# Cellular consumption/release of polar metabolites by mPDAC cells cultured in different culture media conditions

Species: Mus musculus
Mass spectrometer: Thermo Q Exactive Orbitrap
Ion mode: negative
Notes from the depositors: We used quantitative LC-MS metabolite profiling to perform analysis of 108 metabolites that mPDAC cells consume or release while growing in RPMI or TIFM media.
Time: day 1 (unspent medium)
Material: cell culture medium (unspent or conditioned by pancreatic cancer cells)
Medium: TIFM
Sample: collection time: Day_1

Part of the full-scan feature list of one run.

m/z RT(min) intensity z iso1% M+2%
92.470 12.85 5.1e4 - - -
469.732 12.85 5.0e4 - - -
149.316 12.85 4.6e4 - - -
155.000 12.85 4.6e4 - - -
113.226 12.85 4.3e4 - - -
115.603 12.85 4.2e4 - - -
192.244 12.85 4.1e4 - - -
158.589 12.85 4.0e4 - - -
130.999 12.85 4.0e4 - - -
256.743 12.85 3.7e4 - - -
162.539 12.85 3.6e4 - - -
121.235 12.85 3.5e4 - - -
81.552 12.85 3.5e4 - - -
130.847 12.85 3.5e4 - - -
97.989 12.85 3.5e4 - - -
125.901 12.85 2.9e4 - - -
74.213 12.85 2.8e4 - - -
213.003 12.86 2.1e5 - - -
423.936 12.86 1.6e5 - - -
159.478 12.86 1.2e5 - - -
250.989 12.86 8.7e4 - - -
234.986 12.86 7.3e4 - - -
250.851 12.86 5.1e4 - - -
903.492 12.86 4.3e4 - - -
184.705 12.86 4.2e4 - - -
115.982 12.86 4.1e4 - - -
301.903 12.86 4.1e4 - - -
104.414 12.86 3.9e4 - - -
115.041 12.86 3.6e4 - - -
98.799 12.86 3.5e4 - - -
80.141 12.86 3.2e4 - - -
105.986 12.86 3.2e4 - - -
84.871 12.86 3.2e4 - - -
93.443 12.86 2.9e4 - - -
105.001 12.88 1.5e5 - - -
753.661 12.88 7.5e4 - - -
586.758 12.88 4.7e4 - - -
197.527 12.88 4.3e4 - - -
90.020 12.88 4.0e4 - - -
111.021 12.88 3.8e4 - - -
89.206 12.88 3.7e4 - - -
74.224 12.88 3.2e4 - - -
102.876 12.88 3.2e4 - - -
152.924 12.88 3.1e4 - - -
93.007 12.88 2.8e4 - - -
753.673 12.90 6.5e4 - - -
92.471 12.90 3.8e4 - - -
98.814 12.90 3.1e4 - - -
637.887 12.92 7.3e4 - - -
85.209 12.92 4.1e4 - - -
166.995 12.96 3.5e4 - - -
78.960 12.96 3.4e4 - - -
136.045 12.98 1.0e5 - - -
115.005 12.98 4.8e4 - - -
340.995 13.00 3.0e4 - - -
463.913 13.00 2.3e4 - - -
251.044 13.00 2.3e4 - - -
136.100 13.02 2.3e5 - - -
191.047 13.02 1.3e5 - - -
137.029 13.02 5.2e4 - - -
137.992 13.02 3.6e4 - - -
175.026 13.02 3.5e4 - - -
285.157 13.02 2.5e4 - - -
76.342 13.02 2.2e4 - - -
215.067 13.04 3.0e4 - - -
210.974 13.06 3.0e4 - - -
159.418 13.06 2.3e4 - - -
125.025 13.06 2.1e4 - - -
305.050 13.08 1.8e5 - - -
94.990 13.08 4.1e4 - - -
171.076 13.08 3.0e4 - - -
130.088 13.08 2.3e4 - - -
91.023 13.10 1.9e4 - - -
310.067 13.12 3.8e4 - - -
277.966 13.12 2.7e4 - - -
227.073 13.12 2.4e4 - - -
105.039 13.12 2.2e4 - - -
76.342 13.12 2.2e4 - - -
143.073 13.12 1.9e4 - - -
383.029 13.14 2.1e4 - - -
172.967 13.16 3.6e4 - - -
398.876 13.18 2.8e4 - - -
78.960 13.20 2.7e4 - - -
74.025 13.20 2.7e4 - - -
142.052 13.20 2.4e4 - - -
132.869 13.20 2.2e4 - - -
191.014 13.22 1.8e5 - - -
190.998 13.22 4.0e4 - - -
104.004 13.22 3.5e4 - - -
637.897 13.22 3.2e4 - - -
104.036 13.22 2.0e4 - - -
136.045 13.24 9.4e4 - - -
77.970 13.24 2.0e4 - - -
436.138 13.26 7.2e4 - - -
224.918 13.26 2.8e4 - - -
334.994 13.26 2.2e4 - - -
88.041 13.28 2.5e4 - - -
480.156 13.28 2.5e4 - - -
354.882 13.30 2.3e4 - - -
137.037 13.30 2.1e4 - - -
154.967 13.32 7.8e4 - - -
423.978 13.34 3.2e4 - - -
450.952 13.34 2.8e4 - - -
294.906 13.34 2.3e4 - - -
172.951 13.36 4.5e4 - - -
241.967 13.36 2.0e4 - - -
270.927 13.36 1.9e4 - - -
94.978 13.38 9.7e4 - - -
191.014 13.43 1.1e5 - - -
158.945 13.43 3.6e4 - - -
262.955 13.43 2.7e4 - - -
330.904 13.43 2.7e4 - - -
468.110 13.43 2.1e4 - - -
115.004 13.45 5.4e4 - - -
564.242 13.45 3.0e4 - - -
753.655 13.45 2.6e4 - - -
200.988 13.47 2.9e4 - - -
288.952 13.47 2.5e4 - - -
189.079 13.47 2.2e4 - - -
104.004 13.49 3.8e4 - - -
334.961 13.49 2.4e4 - - -
253.886 13.49 2.3e4 - - -
140.013 13.49 2.2e4 - - -
94.978 13.51 8.5e4 1 14 -
136.045 13.51 8.2e4 - - -
423.935 13.51 4.1e4 - - -
257.927 13.51 2.1e4 - - -
348.915 13.53 2.6e4 - - -
94.994 13.55 9.5e4 - - -
174.949 13.55 7.2e4 - - -
104.004 13.55 4.0e4 - - -
89.044 13.57 3.8e4 - - -
414.879 13.57 3.3e4 - - -
178.027 13.57 2.1e4 - - -
227.131 13.57 2.1e4 - - -
159.068 13.57 1.9e4 - - -
78.920 13.61 4.4e4 - - -
172.952 13.63 5.0e4 - - -
637.902 13.63 3.1e4 - - -
184.063 13.63 3.0e4 - - -
423.977 13.65 3.3e4 - - -
252.926 13.67 5.4e4 - - -
477.086 13.67 2.6e4 - - -
88.512 13.67 2.2e4 - - -
484.884 13.69 7.6e4 1 29 22
334.997 13.69 2.0e4 - - -
241.059 13.73 5.5e4 - - -
118.952 13.73 2.7e4 - - -
386.037 13.73 2.3e4 - - -
115.005 13.75 4.9e4 - - -
137.942 13.75 3.9e4 - - -
637.892 13.75 2.7e4 - - -
150.032 13.75 2.0e4 - - -
335.905 13.75 2.0e4 - - -
88.512 13.75 2.0e4 - - -
135.946 13.77 8.9e4 - - -
288.911 13.77 5.8e4 - - -
209.936 13.77 5.7e4 - - -
172.952 13.77 4.7e4 - - -
423.942 13.77 3.3e4 - - -
562.862 13.77 3.2e4 - - -
104.004 13.77 2.9e4 - - -
466.873 13.77 2.4e4 - - -
297.975 13.77 2.2e4 - - -
178.055 13.79 2.3e4 - - -
171.068 13.79 2.1e4 - - -
408.903 13.79 2.1e4 - - -
103.005 13.79 2.0e4 - - -
222.917 13.79 1.9e4 - - -
94.994 13.81 1.0e5 - - -
255.884 13.81 2.5e4 - - -
318.851 13.83 6.6e4 - - -
311.171 13.83 2.7e4 - - -
209.069 13.83 2.3e4 - - -
240.873 13.85 1.1e5 - - -
317.851 13.85 2.7e4 - - -
120.013 13.85 2.2e4 - - -
238.872 13.87 9.2e4 - - -
257.927 13.87 2.0e4 - - -
94.994 13.89 1.2e5 - - -
237.873 13.89 9.8e4 - - -
239.873 13.89 4.8e4 - - -
316.850 13.89 4.7e4 - - -
312.852 13.89 4.2e4 - - -
159.473 13.89 3.1e4 - - -
234.874 13.91 8.1e4 - - -
242.875 13.91 5.8e4 - - -
315.851 13.91 4.9e4 - - -
320.853 13.91 3.3e4 - - -
94.990 13.93 3.2e4 - - -
412.095 13.93 2.1e4 - - -
115.005 13.95 4.8e4 - - -
236.872 13.95 4.7e4 - - -
314.851 13.95 3.5e4 - - -
131.995 13.97 3.2e4 - - -
211.933 13.97 2.8e4 - - -
139.977 13.97 2.0e4 - - -
94.994 13.99 1.0e5 - - -
116.036 13.99 2.4e4 - - -
104.004 14.01 4.6e4 - - -
185.092 14.01 3.1e4 - - -
313.188 14.01 2.0e4 - - -
553.754 14.01 2.0e4 - - -
865.187 14.01 1.9e4 - - -
154.063 14.03 2.7e4 - - -
159.481 14.03 2.7e4 - - -
159.068 14.03 1.9e4 - - -
319.066 14.05 2.5e5 1 10 7
151.120 14.05 1.4e5 - - -
237.952 14.05 4.1e4 - - -
236.955 14.07 6.8e4 - - -
241.088 14.07 1.9e4 - - -
172.972 14.11 6.1e4 - - -
397.044 14.11 4.1e4 - - -
314.933 14.11 3.2e4 - - -
313.934 14.13 1.5e5 - - -
146.103 14.13 5.7e4 - - -
325.086 14.13 4.5e4 - - -
408.669 14.13 2.3e4 - - -
229.083 14.15 3.4e4 - - -
259.923 14.15 2.2e4 - - -
292.202 14.15 2.2e4 - - -
131.047 14.15 2.0e4 - - -
130.088 14.15 2.0e4 - - -
172.972 14.17 6.4e4 - - -
330.864 14.17 3.6e4 - - -
523.372 14.17 2.0e4 - - -
115.004 14.19 4.4e4 - - -
143.036 14.19 3.1e4 - - -
172.967 14.21 5.6e4 - - -
210.903 14.21 2.2e4 - - -
294.906 14.27 2.4e4 - - -
865.176 14.27 2.3e4 - - -
423.975 14.29 2.9e4 - - -
414.849 14.29 2.3e4 - - -
137.942 14.31 2.7e4 - - -
354.881 14.31 2.2e4 - - -
209.011 14.31 2.1e4 - - -
272.924 14.31 1.9e4 - - -
200.988 14.33 2.5e4 - - -
484.884 14.35 5.9e4 1 31 -
637.894 14.35 2.9e4 - - -
428.841 14.35 2.3e4 - - -
364.892 14.35 2.2e4 - - -
143.073 14.35 2.0e4 - - -
408.903 14.37 2.3e4 - - -
562.862 14.37 2.1e4 - - -
127.012 14.39 2.2e4 - - -
95.985 14.39 2.0e4 - - -
523.381 14.41 1.9e4 - - -
189.079 14.41 1.9e4 - - -
172.938 14.43 2.6e4 - - -
94.994 14.45 1.5e5 - - -
553.716 14.45 2.0e4 - - -
350.364 14.45 1.9e4 - - -
287.914 14.47 2.3e4 - - -
234.931 14.47 2.1e4 - - -
172.966 14.49 5.0e4 - - -
104.004 14.51 3.9e4 - - -
173.963 14.51 2.1e4 - - -
240.145 14.51 1.9e4 - - -
136.938 14.53 4.0e4 - - -
637.901 14.53 2.8e4 - - -
115.005 14.57 4.2e4 - - -
285.091 14.57 4.2e4 - - -
423.932 14.57 2.7e4 - - -
294.891 14.59 2.1e4 - - -
184.081 14.59 2.0e4 - - -
172.972 14.61 8.5e4 - - -
662.402 14.61 2.4e4 - - -
194.917 14.61 2.1e4 - - -
353.093 14.61 2.1e4 - - -
136.100 14.63 1.6e5 - - -
172.967 14.63 6.4e4 - - -
159.474 14.63 3.6e4 - - -
381.241 14.63 3.3e4 - - -
359.259 14.63 3.0e4 - - -
221.157 14.63 2.0e4 - - -
201.108 14.65 1.8e5 - - -
178.123 14.65 1.0e5 - - -
94.971 14.65 4.4e4 - - -
180.123 14.65 4.2e4 - - -
307.073 14.65 3.9e4 - - -
172.935 14.65 2.2e4 - - -
235.923 14.65 2.1e4 - - -
172.981 14.65 2.0e4 - - -
155.948 14.67 6.9e4 1 18 -
263.109 14.67 4.4e4 - - -
391.911 14.67 2.4e4 - - -
553.769 14.67 2.2e4 - - -
241.101 14.69 5.9e4 - - -
104.004 14.69 4.2e4 - - -
159.477 14.69 3.7e4 - - -
215.965 14.69 2.1e4 - - -
865.186 14.71 2.4e4 - - -
334.998 14.71 2.3e4 - - -
157.052 14.71 1.9e4 - - -
211.099 14.71 1.9e4 - - -
412.096 14.73 2.2e4 - - -
83.037 14.73 2.0e4 - - -
94.994 14.77 1.6e5 - - -
141.020 14.77 2.1e4 - - -
94.986 14.81 6.7e4 - - -
423.937 14.81 4.4e4 - - -
194.898 14.81 3.1e4 - - -
159.480 14.81 2.5e4 - - -
553.707 14.81 2.2e4 - - -
275.883 14.83 3.1e4 - - -
753.663 14.83 2.5e4 - - -
227.131 14.83 2.1e4 - - -
274.890 14.83 1.9e4 - - -
637.892 14.87 2.6e4 - - -
94.994 14.93 1.5e5 - - -
159.478 14.95 3.9e4 - - -
94.978 14.97 9.6e4 - - -
368.874 14.97 6.2e4 - - -
291.896 14.99 3.4e4 - - -
154.089 14.99 1.9e4 - - -
94.974 15.01 5.9e4 - - -
194.898 15.01 4.5e4 - - -
637.886 15.05 2.9e4 - - -
668.088 15.05 2.0e4 - - -
369.874 15.07 2.4e4 - - -
325.187 15.07 2.0e4 - - -
315.851 15.07 1.9e4 - - -
429.841 15.09 2.4e4 - - -
140.920 15.11 4.9e4 - - -
115.005 15.11 4.0e4 - - -
163.989 15.11 2.4e4 - - -
423.929 15.15 3.8e4 - - -
257.927 15.19 2.0e4 - - -
194.917 15.21 5.6e4 - - -
143.917 15.21 4.9e4 - - -
117.930 15.23 2.4e5 - - -
118.928 15.23 7.0e4 - - -
104.005 15.23 4.4e4 - - -
115.004 15.23 3.0e4 - - -
273.885 15.25 2.6e5 - - -
176.896 15.25 4.3e4 - - -
351.863 15.27 7.0e4 - - -
197.905 15.27 3.5e4 - - -
99.926 15.27 3.0e4 - - -
423.974 15.27 2.7e4 - - -
159.481 15.27 2.6e4 - - -
274.883 15.29 1.2e5 - - -
114.935 15.29 1.1e5 - - -
194.898 15.29 5.7e4 - - -
446.852 15.29 4.1e4 - - -
115.005 15.29 3.8e4 - - -
196.912 15.32 8.7e4 - - -
193.913 15.32 2.8e4 - - -
350.864 15.36 2.5e5 - - -
352.861 15.36 3.9e4 - - -
290.896 15.38 1.5e5 - - -
270.891 15.38 7.2e4 - - -
506.819 15.40 2.0e4 - - -
94.985 15.42 1.1e5 - - -
428.841 15.42 6.5e4 - - -
172.967 15.42 3.7e4 - - -
115.922 15.42 2.3e4 - - -
350.364 15.44 2.1e4 - - -
94.994 15.46 1.7e5 - - -
172.952 15.46 4.9e4 - - -
87.046 15.46 2.9e4 - - -
348.869 15.46 2.1e4 - - -
157.052 15.46 1.9e4 - - -
118.934 15.48 2.3e4 - - -
242.106 15.48 2.0e4 - - -
140.979 15.48 2.0e4 - - -
112.938 15.50 9.9e4 - - -
553.719 15.50 2.2e4 - - -
334.969 15.50 2.2e4 - - -
662.407 15.50 2.1e4 - - -
372.869 15.50 1.9e4 - - -
94.990 15.52 5.4e4 - - -
172.967 15.52 3.9e4 - - -
242.875 15.54 2.1e4 - - -
753.662 15.54 2.0e4 - - -
133.993 15.54 1.9e4 - - -
94.994 15.56 1.7e5 - - -
94.985 15.58 6.3e4 - - -
194.898 15.58 4.4e4 - - -
98.026 15.60 3.0e4 - - -
103.005 15.62 2.0e4 - - -
139.977 15.64 2.1e4 - - -
467.145 15.66 2.0e4 - - -
143.073 15.66 1.9e4 - - -
637.906 15.68 3.0e4 - - -
334.994 15.70 2.0e4 - - -
107.935 15.72 2.2e4 - - -
115.005 15.74 3.6e4 - - -
523.380 15.74 2.0e4 - - -
423.939 15.78 4.5e4 - - -
865.181 15.78 2.4e4 - - -
564.860 15.78 1.9e4 - - -
159.483 15.80 3.6e4 - - -
136.045 15.82 4.1e4 - - -
88.989 15.82 2.0e4 - - -
94.994 15.84 1.9e5 - - -
172.967 15.84 3.2e4 - - -
